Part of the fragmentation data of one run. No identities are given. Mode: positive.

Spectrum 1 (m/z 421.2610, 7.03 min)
strong (>30%): 153.0535 309.1307 353.6714
medium (5-30%): 81.9589 107.0525 147.1175 154.0545 170.1197 171.0738 208.0370 222.0170 267.0427 310.1331 344.6597 353.1808 374.2529 375.0079 404.0718

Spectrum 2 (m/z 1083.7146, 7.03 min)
strong (>30%): 421.2553
medium (5-30%): 422.2586 423.2591 425.2864 685.4311 686.4373
weak (<5%): 426.2897

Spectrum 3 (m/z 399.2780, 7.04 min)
strong (>30%): 153.0542 154.0597
medium (5-30%): 55.9440 63.0520 107.0494 125.0644 135.0443 155.0615 168.0029 171.0608 173.1837 178.0738 224.0090 261.8577 288.0140 297.0964 325.2791 352.6611

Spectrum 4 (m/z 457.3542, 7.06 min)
strong (>30%): 128.9770 145.1001 152.0796 155.0863 192.7738 231.1277 233.1473 241.2672 243.2250 255.1537 262.1476 267.1923 292.1565 311.2440 326.2094 394.7443 439.4283 455.3747

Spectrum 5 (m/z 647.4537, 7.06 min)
strong (>30%): 647.4492
medium (5-30%): 95.0920 117.9573 117.9768 153.0531 154.0594 158.9645 197.0809 240.9674 267.9183 286.1559 333.3041 364.2519 422.2761 422.3292 423.1941 626.4183 645.4420

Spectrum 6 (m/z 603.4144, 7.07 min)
strong (>30%): 135.0434 135.1174 146.1016 184.8973 243.0108 256.9181 308.7770 333.1479 351.1975 360.2478 394.3292 406.2191 421.2664 473.2881 543.3639 581.7010 600.3047 601.4219

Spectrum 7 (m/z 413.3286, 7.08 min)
strong (>30%): 107.0458 125.0550 135.0463 135.1150 147.1087 153.0527 161.1297 163.1369 180.9107 193.0252 205.2013 212.9627 253.1861 267.0847 287.0350 305.0458 383.0478 394.2576

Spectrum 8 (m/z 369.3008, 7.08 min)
strong (>30%): 103.9715 158.1473 369.2961
medium (5-30%): 121.1080 143.0907 145.0975 163.1115 171.2194 176.0766 188.1236 230.0816 230.9731 232.1695 242.1147 244.9505 303.1230 349.9636 350.0716

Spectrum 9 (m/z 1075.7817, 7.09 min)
strong (>30%): 413.3227
medium (5-30%): 155.0564 165.8324 171.0684 179.0710 379.3522 412.4009 413.2672 414.3280 415.3288 416.2863 421.2715 439.2151 495.2762 663.4451 664.4648 685.4331 686.4308

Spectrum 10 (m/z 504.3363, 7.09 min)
strong (>30%): 107.0868 107.1389 133.0638 197.0819 242.1550 335.1449 390.1919 444.3043 501.3318 504.3288
medium (5-30%): 105.0644 190.1313 245.1031 250.0385 345.2509 448.2879 501.6813 502.3859

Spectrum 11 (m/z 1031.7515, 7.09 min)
strong (>30%): 369.2975
medium (5-30%): 370.2986 371.3078

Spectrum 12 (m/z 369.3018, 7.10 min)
strong (>30%): 110.8793 142.9955 143.9730 151.0504 153.0924 155.1085 171.1023 180.0819 181.1063 184.8864 197.0640 208.2174 239.0986 268.9714 295.1303 304.9694 312.1645 356.2093

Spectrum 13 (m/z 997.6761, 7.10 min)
strong (>30%): 685.4312 686.4371
medium (5-30%): 335.2181 336.2211 687.4444 688.4518

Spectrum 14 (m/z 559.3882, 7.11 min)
strong (>30%): 107.9667 137.0957 141.1474 147.1112 161.1298 184.9432 192.1993 230.9097 237.2218 239.0032 247.1234 286.2096 352.6721 374.0909 429.2655 507.8523 532.2651 556.3399

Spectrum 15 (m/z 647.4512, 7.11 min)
strong (>30%): 335.2169 336.2231
medium (5-30%): 75.9279 142.0854 223.0889 337.2235 415.2135 645.3586 645.4901 647.4442
weak (<5%): 237.9489 279.1419 293.3413 336.9145 338.2273 360.2136 535.3274 561.3615

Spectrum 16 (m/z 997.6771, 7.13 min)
strong (>30%): 685.4351 686.4373
medium (5-30%): 335.2180 336.2212 687.4385

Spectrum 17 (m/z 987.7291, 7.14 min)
strong (>30%): 325.2681 685.4363 686.4393
medium (5-30%): 120.0874 124.0055 196.0985 250.9869 283.0064 284.2030 323.2575 326.2767 418.2975 444.3147 535.1758 663.4249 687.4347 688.4466 957.7672

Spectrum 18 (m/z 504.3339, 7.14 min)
strong (>30%): 163.1115 184.8838 190.1209 206.1187 234.1107 236.1266 254.1246 332.1733 388.2510 390.1782 442.2819 444.3062 502.3203
medium (5-30%): 141.0695 155.1086 191.1273 239.0863 312.2067

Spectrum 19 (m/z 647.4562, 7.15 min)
strong (>30%): 335.2180
medium (5-30%): 113.0569 137.9265 141.9999 210.1374 240.7324 270.2393 281.1610 305.1605 323.2538 336.2274 337.2396 461.0106 535.3226 536.3229 548.8398 643.9283 645.3231

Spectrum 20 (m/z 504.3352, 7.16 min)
strong (>30%): 162.1327 236.1293 332.1817 392.1968 444.3036 504.3312
medium (5-30%): 167.1344 181.1196 189.0802 191.0366 208.1251 209.1432 305.1892 331.1670 388.2454 389.2372 390.1898 442.2779

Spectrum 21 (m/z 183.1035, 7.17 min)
strong (>30%): 126.9685 128.0427 155.0630 156.0692 169.0802
medium (5-30%): 148.9612

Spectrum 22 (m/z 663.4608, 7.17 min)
strong (>30%): 327.0782 383.1414 439.2032 495.2655 496.2687 551.3276
medium (5-30%): 251.0484 307.1095 328.0828 384.1418 440.2058 441.2077 497.2683 552.3279 607.3875
weak (<5%): 147.1171 363.1711 608.3899

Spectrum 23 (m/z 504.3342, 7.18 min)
strong (>30%): 162.1201 216.1046 444.3064 504.3283
medium (5-30%): 125.1006 134.0714 137.8635 184.2024 190.1252 206.7754 231.0791 236.1332 254.1341 255.1493 270.2329 303.1564 392.2101 444.1931

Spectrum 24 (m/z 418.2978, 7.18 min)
strong (>30%): 95.0823 105.0724 107.0463 141.0198 147.1161 176.9123 182.8919 187.0741 188.1182 206.0034 246.0889 258.0613 265.7237 308.1721 313.2133 345.1735 379.2478 418.2929

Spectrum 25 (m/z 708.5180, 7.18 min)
strong (>30%): 383.1440 439.2052 495.2607 496.2593 551.3260 552.3273 607.3956 608.3853
medium (5-30%): 90.0107 232.9618 279.1557 328.0776 376.3232 439.0318 663.4542 664.4619 693.4526 705.4480

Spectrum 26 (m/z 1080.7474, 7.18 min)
strong (>30%): 418.2915 419.2944 685.4408
medium (5-30%): 304.1623 338.8353 414.2829 416.2771 417.2891 420.3005 421.2537 422.2541 591.3749 664.4462 670.2842 686.3064 686.4368 687.4399 703.4530

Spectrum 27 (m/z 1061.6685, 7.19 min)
strong (>30%): 399.2106 400.2099 401.2087 685.4357 686.4325
medium (5-30%): 228.2048 343.2201 351.9810 358.3096 360.9658 387.1882 395.1832 401.2665 404.3054 495.2669 598.5648 654.9554 664.4998

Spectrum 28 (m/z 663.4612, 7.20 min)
strong (>30%): 327.0779 383.1405 439.2039 495.2667 551.3257
medium (5-30%): 251.0464 307.1098 328.0822 384.1436 440.2064 496.2683 497.2695 552.3320 607.3884 608.3911
weak (<5%): 147.1166 385.1464 441.2073

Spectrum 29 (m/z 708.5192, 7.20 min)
strong (>30%): 383.1391 439.2022 495.2652 496.2679 551.3290 607.3918 663.4550
medium (5-30%): 147.1162 356.8523 440.2075 441.2307 551.1979 552.3272 553.3408 558.4833 603.4006 608.1522 608.3901

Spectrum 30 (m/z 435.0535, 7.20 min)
strong (>30%): 135.0041 167.0710 206.9072 278.9016 320.9539 337.9639 345.0111 357.0345 378.9993 380.9938 382.0137 382.1918 382.9980 395.0089 433.0531
medium (5-30%): 300.9028 320.9370 352.2764

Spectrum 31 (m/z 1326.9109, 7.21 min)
strong (>30%): 495.2614 551.3260 552.3288 607.3896 608.3873 663.4542 664.4587
medium (5-30%): 383.1266 439.2006 440.2009 477.2976 496.2703 497.2727 553.3265 609.4045 626.0150 665.4592 685.4308

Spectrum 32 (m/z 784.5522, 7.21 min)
strong (>30%): 107.0746 122.0973 123.0949
medium (5-30%): 108.0761 120.0657 124.0853 133.0869 158.9646 243.9426 307.2332 327.0872 329.2578 439.1931 495.2646 551.3545 592.3825 607.3893 685.4418

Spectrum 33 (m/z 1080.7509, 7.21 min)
strong (>30%): 373.1718 416.2805 418.2913 419.2959 422.3293 685.4321 686.4381 687.4128
medium (5-30%): 102.1029 171.1415 229.8375 267.1664 304.1535 402.7847 414.2736 419.3365 421.2448 687.4725

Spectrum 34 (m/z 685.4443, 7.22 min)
strong (>30%): 685.4356
weak (<5%): 440.2112 441.2057 496.2625 497.2679 553.3368

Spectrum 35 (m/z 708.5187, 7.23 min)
strong (>30%): 307.1087 383.1396 439.2023 495.2650 496.2755 551.3275 552.3351 607.3871 608.3945
medium (5-30%): 220.8447 289.0958 384.1377 440.2054 441.1989 553.3220 609.4018 648.2897 663.4549

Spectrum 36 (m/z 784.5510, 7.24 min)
strong (>30%): 122.0963
medium (5-30%): 58.9181 104.0711 107.0715 122.1221 124.0863 125.0888 144.0924 226.9648 254.1055 453.2872 496.2754 537.4620 552.3341 607.3718 607.4175 685.4384 781.5488

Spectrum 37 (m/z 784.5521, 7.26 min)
strong (>30%): 122.0960
medium (5-30%): 100.8577 107.0716 123.0917 124.0849 124.1119 327.0753 402.8162 430.2929 439.2099 444.7762 495.2700 495.3578 552.3660 608.3920 685.4346 686.4370 731.4276

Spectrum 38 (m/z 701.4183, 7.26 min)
strong (>30%): 133.0799 177.1082 187.0682 247.1077 280.0675 286.2668 357.0625 401.1322 439.2193 449.7346 529.2754 564.3823 587.0459 589.3049 645.3903 682.4335 682.9394 701.4255

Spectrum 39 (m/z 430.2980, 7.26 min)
strong (>30%): 144.0589 147.1184 172.1113 177.1029 242.0033 250.0480 266.1293 269.0302 318.1654 319.1802 328.2217 355.1095 359.3603 372.8062 387.2546 392.2338 427.3373 430.2957

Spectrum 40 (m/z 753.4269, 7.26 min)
strong (>30%): 685.4315 686.4420 687.3597 687.4359 691.9080 709.3690 710.3761 711.3681 712.3680
medium (5-30%): 195.0213 265.1821 398.8116 497.2556 691.3868 696.3589 713.3679 713.4479 749.5019

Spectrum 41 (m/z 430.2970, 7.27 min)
strong (>30%): 318.1660
medium (5-30%): 109.0967 117.9897 123.1117 131.0899 138.9875 160.8117 175.1088 179.1057 182.0961 198.1216 205.0162 262.0573 277.8106 363.2686 374.2297 427.3051 427.3400

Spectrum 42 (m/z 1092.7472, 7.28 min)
strong (>30%): 430.2922 431.2953
medium (5-30%): 318.1684 685.4302 686.4372
weak (<5%): 427.3033 432.2988 435.2682 687.4409

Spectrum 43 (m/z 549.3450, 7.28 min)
strong (>30%): 377.1924 549.3384
medium (5-30%): 149.0932 161.0576 189.0557 189.1279 207.0640 217.1275 251.1415 258.1514 276.1534 378.2032 378.2314 437.2136 438.2215 489.3185 490.3260 547.3439

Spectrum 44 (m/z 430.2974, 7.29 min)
strong (>30%): 318.1655 430.2921
medium (5-30%): 107.0566 129.0786 139.0813 149.0642 158.9695 184.9324 249.0232 283.1470 283.2542 284.0218 320.1589 383.1882 388.2934 422.7873 424.9344 427.2845

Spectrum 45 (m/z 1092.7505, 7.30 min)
strong (>30%): 430.2924 431.2960
medium (5-30%): 318.1662 432.2914 435.2715 685.4342 686.4354 687.4459
weak (<5%): 433.3633

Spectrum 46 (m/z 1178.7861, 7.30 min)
strong (>30%): 516.3303 517.3303
medium (5-30%): 248.1272 266.1385 404.2014 456.3071 518.3331 685.4276
weak (<5%): 519.3054

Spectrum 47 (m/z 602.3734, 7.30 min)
strong (>30%): 91.0599 135.0780 200.1382 219.1348 228.1324 246.1426 251.1824 256.1273 274.1489 286.8633 292.1518 370.1900 382.0009 430.2170 482.3181 542.3426
medium (5-30%): 275.2000 491.2732

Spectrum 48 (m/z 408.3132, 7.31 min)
strong (>30%): 106.0638 108.0432 111.0407 121.1037 123.1139 129.0719 131.0853 148.1101 176.1024 178.1003 178.1189 193.0861 194.1159 199.8623 204.0986 209.1203 222.1170 250.1761

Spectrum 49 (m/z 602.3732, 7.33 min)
strong (>30%): 139.1259 145.0928 148.0857 201.8424 219.1384 223.1393 228.1356 256.1367 292.1538 325.2018 389.2081 482.3250 490.2284 491.2745 542.3497 543.3692 583.4118 602.3705

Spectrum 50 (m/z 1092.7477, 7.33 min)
strong (>30%): 427.2991 427.3401 428.2880 428.3504 429.3278 430.2910 431.3456 432.3374 433.1920 435.2760 495.2498 551.3328 663.4432 685.4400 686.4377
medium (5-30%): 299.8298 428.4742 433.3476

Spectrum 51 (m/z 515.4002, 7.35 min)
strong (>30%): 165.0647 178.0474 188.1430 193.0449 193.1002 202.1171 232.1365 232.2245 234.1544 243.1413 250.0673 330.2338 404.2121 479.6531 494.4553 511.5421 512.5690 513.5112

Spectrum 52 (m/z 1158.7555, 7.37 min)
strong (>30%): 496.2930 497.2999 685.4341 686.4401
medium (5-30%): 499.4913 687.4403
weak (<5%): 321.9638 331.2183 475.3112 492.1964 495.2672 498.3065 499.2778 500.3715 518.5842 550.2780 602.4674 608.4029

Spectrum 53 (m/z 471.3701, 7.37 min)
strong (>30%): 250.0609 362.1905 471.3667
medium (5-30%): 86.9704 107.0712 129.9849 133.1008 137.1262 174.0340 176.0796 188.8532 204.9138 206.1408 284.8110 306.1292 316.1088 363.2055 402.3057

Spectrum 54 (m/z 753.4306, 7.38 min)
strong (>30%): 94.0662 685.4295 686.4400 695.3477 709.3738 710.3839 711.3719 712.3870
medium (5-30%): 321.2643 331.1386 688.4676 693.3459 704.3663 712.3413 713.3970 714.4011 737.5348 750.4803

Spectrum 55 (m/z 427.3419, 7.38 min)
strong (>30%): 427.3410
medium (5-30%): 123.0876 129.9599 135.9099 152.1092 153.9262 163.1067 202.1256 209.1177 211.0823 219.1859 222.8341 235.0629 260.1601 324.1066 343.7223 420.7032 424.3116

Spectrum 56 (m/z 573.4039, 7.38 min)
strong (>30%): 527.4006 570.4056 573.3959
medium (5-30%): 97.9489 178.8636 238.1274 298.8557 302.2095 342.1889 342.2699 379.2096 457.1777 459.2098 547.3499 570.3281 570.3708 571.3885 571.4314

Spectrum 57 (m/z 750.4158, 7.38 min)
strong (>30%): 685.4354 686.4421 709.3812 710.3864 711.3749 712.3849
medium (5-30%): 132.9860 217.0841 489.1764 513.0153 535.2982 583.2435 632.4540 653.2409 693.3527 694.3468 694.4339 695.3500

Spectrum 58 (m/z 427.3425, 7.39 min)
strong (>30%): 427.3384
medium (5-30%): 105.0724 108.8494 137.1353 145.0592 145.8153 211.9387 265.0881 278.0759 287.9800 341.2428 352.1490 359.0812 378.9570 404.1995 424.3109

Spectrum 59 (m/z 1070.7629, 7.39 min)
strong (>30%): 685.4319 686.4431
medium (5-30%): 47.0758 150.0857 220.0792 221.1346 221.1751 222.1823 250.1769 266.1709 358.3160 405.3288 406.3358 407.3335 411.2761 411.3158 413.3095 687.4361

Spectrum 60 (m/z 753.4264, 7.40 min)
strong (>30%): 94.0642 685.4247 686.4307 693.3549 709.3800 710.3681 711.3810 712.3766
medium (5-30%): 255.1185 423.7535 424.2617 487.1926 647.4249 653.3152 695.4008 709.4426 713.4058 751.5071

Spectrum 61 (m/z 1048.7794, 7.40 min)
strong (>30%): 383.3122 384.3163
medium (5-30%): 383.2233 389.3014 551.3217 552.3256 607.3947 608.4008 663.4570 685.4362 686.4286 687.4557
weak (<5%): 385.2951 385.3295 386.3622 388.2737 439.2115 664.4427

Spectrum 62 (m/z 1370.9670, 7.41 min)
strong (>30%): 551.3303 552.3284 607.3868 663.4550 664.4582 708.5096
medium (5-30%): 235.0931 495.2557 496.2751 497.2745 608.3906 609.3936 665.4528 666.4387 703.4230 709.3849 709.5056 712.2789

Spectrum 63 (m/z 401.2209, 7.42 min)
strong (>30%): 147.1171 191.1419 208.0362 210.0263 220.0335 222.0200 262.0504 263.0557 264.0328 266.0418 271.1084 278.0769 291.0782 324.6511 352.6794 362.0784 364.0846 367.1077

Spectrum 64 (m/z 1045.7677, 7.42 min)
strong (>30%): 383.2216 383.3125 384.3169 685.4399
medium (5-30%): 209.7684 279.1557 384.2241 385.2209 495.2652 496.2658 551.3154 607.3853 686.4399 687.4427 691.4224 691.9181 692.4379 693.9139

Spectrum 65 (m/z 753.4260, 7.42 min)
strong (>30%): 685.4337 686.4390 709.3787 710.3806 711.3801 712.3828 713.3787
medium (5-30%): 235.1023 237.1545 298.1745 318.0541 685.5037 687.4576 691.8969 693.3430 696.3483 708.3992 751.4724

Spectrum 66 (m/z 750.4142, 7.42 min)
strong (>30%): 685.4331 686.4443 709.3831 710.3810 711.3809 712.3942 713.3904
medium (5-30%): 157.0979 246.0827 295.1099 327.9371 419.1936 440.2234 631.4081 653.3203 692.4236 693.3617 694.3558

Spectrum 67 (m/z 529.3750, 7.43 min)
strong (>30%): 529.3719
medium (5-30%): 47.9786 105.0704 147.8267 151.0798 165.0492 192.1332 193.1525 239.1756 253.1103 255.2141 257.1541 261.1399 293.0995 332.1749 364.3239 400.3754 526.8562

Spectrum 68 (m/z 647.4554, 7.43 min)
strong (>30%): 318.1748 503.3191 535.3184 647.4467
medium (5-30%): 139.0743 151.0627 161.0566 213.0773 296.1228 348.1826 349.1341 407.3148 465.2342 499.0905 503.3593 607.4305 614.4062 645.4102

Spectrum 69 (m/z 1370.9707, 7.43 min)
strong (>30%): 551.3313 607.3896 608.3904 663.4559 664.4578
medium (5-30%): 495.2636 496.2755 505.8182 552.3356 610.4065 663.5485 665.4525 685.4023 702.4176 708.5055 709.4973 710.3811 710.5073

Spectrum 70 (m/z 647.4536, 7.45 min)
strong (>30%): 644.4109 647.4508
medium (5-30%): 117.0899 138.9852 190.1273 240.9646 291.1109 321.1141 376.3001 535.3297 561.3982 584.2430 584.3819 585.3934 605.3623 608.3629 633.8273 645.3925

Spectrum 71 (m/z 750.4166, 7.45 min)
strong (>30%): 685.4313 686.4349 709.3752 710.3730 711.3735
medium (5-30%): 383.1416 387.2139 551.3284 571.3926 592.3756 647.4320 653.3152 687.4278 693.3483 694.3560 695.3470 712.3810 748.4648

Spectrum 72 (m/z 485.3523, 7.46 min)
strong (>30%): 75.0271 132.9927 166.0838 184.8811 227.1537 258.1797 269.1609 295.8215 330.8377 346.8025 419.3567 422.3127 477.7192 480.3023 482.2461 482.3808 483.3542 483.3911

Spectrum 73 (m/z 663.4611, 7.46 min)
strong (>30%): 327.0777 383.1408 439.2039 495.2650 496.2680 551.3281
medium (5-30%): 251.0466 307.1082 328.0813 384.1439 440.2069 441.2097 497.2686 552.3300 607.3900 608.3923
weak (<5%): 147.1159 385.1403

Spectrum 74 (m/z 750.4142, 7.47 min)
strong (>30%): 685.4291 693.3364 709.3746 710.3790 711.3820
medium (5-30%): 419.2342 439.2065 447.2477 647.4194 653.3140 686.4318 691.4073 694.3611 695.3380 709.2702 712.3674 712.4194 713.3779

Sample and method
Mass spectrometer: maXis
Preparation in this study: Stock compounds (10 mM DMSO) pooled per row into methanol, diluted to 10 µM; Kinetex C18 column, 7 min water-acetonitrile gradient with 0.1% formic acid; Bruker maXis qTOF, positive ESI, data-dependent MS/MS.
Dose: 10 µM
Extract: methanol
Run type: standard
Dataset: NIH Pharmacologically Active Library
Accession: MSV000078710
